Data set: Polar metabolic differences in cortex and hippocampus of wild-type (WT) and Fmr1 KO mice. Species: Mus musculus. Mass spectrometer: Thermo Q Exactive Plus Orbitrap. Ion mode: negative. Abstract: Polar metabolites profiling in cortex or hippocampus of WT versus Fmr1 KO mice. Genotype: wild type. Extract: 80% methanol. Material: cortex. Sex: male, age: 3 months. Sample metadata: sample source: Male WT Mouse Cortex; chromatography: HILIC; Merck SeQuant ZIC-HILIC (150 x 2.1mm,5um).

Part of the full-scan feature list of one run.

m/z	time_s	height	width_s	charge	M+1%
303.138	119	2.0e5	6	1	15
202.054	119	1.2e5	7	-	-
696.275	119	1.0e5	12	-	-
125.096	119	6.9e4	13	-	-
143.070	119	5.9e4	29	-	-
298.669	119	5.4e4	10	-	-
110.999	119	5.2e4	12	-	-
340.626	119	2.0e5	10	-	-
333.008	119	8.9e4	9	1	19
682.259	120	2.9e5	9	1	37
277.156	120	1.1e5	9	1	20
189.131	120	4.3e4	7	-	-
344.036	120	4.1e4	14	-	-
667.274	120	4.3e4	10	-	-
697.278	120	3.7e4	10	-	-
429.272	120	3.6e4	9	-	-
321.095	121	1.3e5	6	-	-
378.242	121	1.0e5	9	1	22
341.127	121	9.9e4	9	-	-
159.102	121	7.8e4	13	-	-
642.550	121	6.9e4	7	-	-
642.801	121	6.6e4	6	-	-
285.207	121	4.7e4	9	-	-
225.007	121	4.7e4	6	-	-
239.129	121	4.6e4	26	-	-
334.133	121	4.4e4	4	-	-
380.257	121	4.1e4	12	-	-
635.542	122	2.9e5	5	2	51
635.290	122	2.4e5	4	2	108
390.171	122	2.1e5	5	1	21
624.535	122	1.6e5	4	-	-
369.229	122	1.4e5	13	1	23
624.285	122	1.4e5	4	-	-
572.219	122	1.2e5	7	1	31
243.171	122	9.1e4	6	-	-
314.209	122	6.5e4	6	-	-
524.244	122	6.4e4	7	1	26
301.121	122	5.9e4	7	-	-
567.604	122	4.7e4	7	3	88
433.877	122	4.2e4	9	3	127
558.049	123	3.7e5	4	-	-
708.634	123	3.1e5	6	-	-
843.067	123	2.7e5	6	-	-
713.021	123	2.4e5	6	3	102
843.402	123	1.7e5	6	-	-
555.053	123	1.7e5	3	-	-
177.089	123	1.6e5	6	-	-
157.086	123	1.3e5	58	-	-
145.086	123	1.2e5	7	-	-
79.744	123	1.2e5	6	-	-
735.709	123	1.1e5	7	3	144
563.857	123	1.1e5	4	-	-
254.698	123	1.1e5	9	-	-
607.531	123	7.9e4	4	-	-
358.198	123	7.8e4	6	-	-
652.256	123	7.8e4	10	1	48
566.452	123	7.8e4	3	-	-
153.091	123	7.4e4	22	-	-
261.128	123	6.8e4	6	-	-
639.308	123	6.3e4	6	-	-
431.229	123	6.1e4	6	-	-
405.214	123	5.3e4	6	-	-
530.281	123	5.3e4	6	-	-
564.058	123	4.7e4	4	-	-
385.224	123	4.5e4	9	-	-
558.250	123	2.1e5	4	-	-
232.065	123	1.9e5	6	-	-
623.195	123	1.7e5	5	1	17
229.155	123	1.7e5	6	-	-
531.010	123	1.7e5	4	2	45
607.783	123	1.7e5	4	2	58
608.034	123	1.6e5	4	2	40
687.061	123	1.6e5	6	2	127
557.849	123	1.5e5	4	-	-
541.246	123	1.3e5	6	-	-
628.553	123	1.2e5	6	-	-
610.287	123	1.2e5	6	-	-
618.050	123	1.1e5	6	-	-
695.068	123	1.0e5	4	2	107
617.800	123	9.9e4	4	2	81
596.777	123	9.9e4	4	2	70
541.045	123	9.3e4	3	-	-
637.972	123	9.0e4	7	3	88
597.028	123	8.9e4	6	-	-
316.167	123	8.6e4	7	-	-
228.160	123	8.6e4	6	-	-
334.178	123	7.6e4	7	-	-
621.041	123	7.4e4	4	-	-
498.192	123	7.3e4	6	-	-
695.318	123	7.0e4	6	2	45
465.286	123	7.0e4	7	1	25
618.284	123	6.7e4	4	2	73
300.193	123	6.7e4	6	-	-
555.454	123	6.3e4	6	-	-
620.790	123	5.7e4	6	-	-
651.320	123	5.3e4	7	2	96
330.204	123	4.9e4	7	-	-
332.099	123	4.3e4	7	-	-
531.762	123	3.8e4	4	-	-
263.140	123	3.7e4	6	-	-
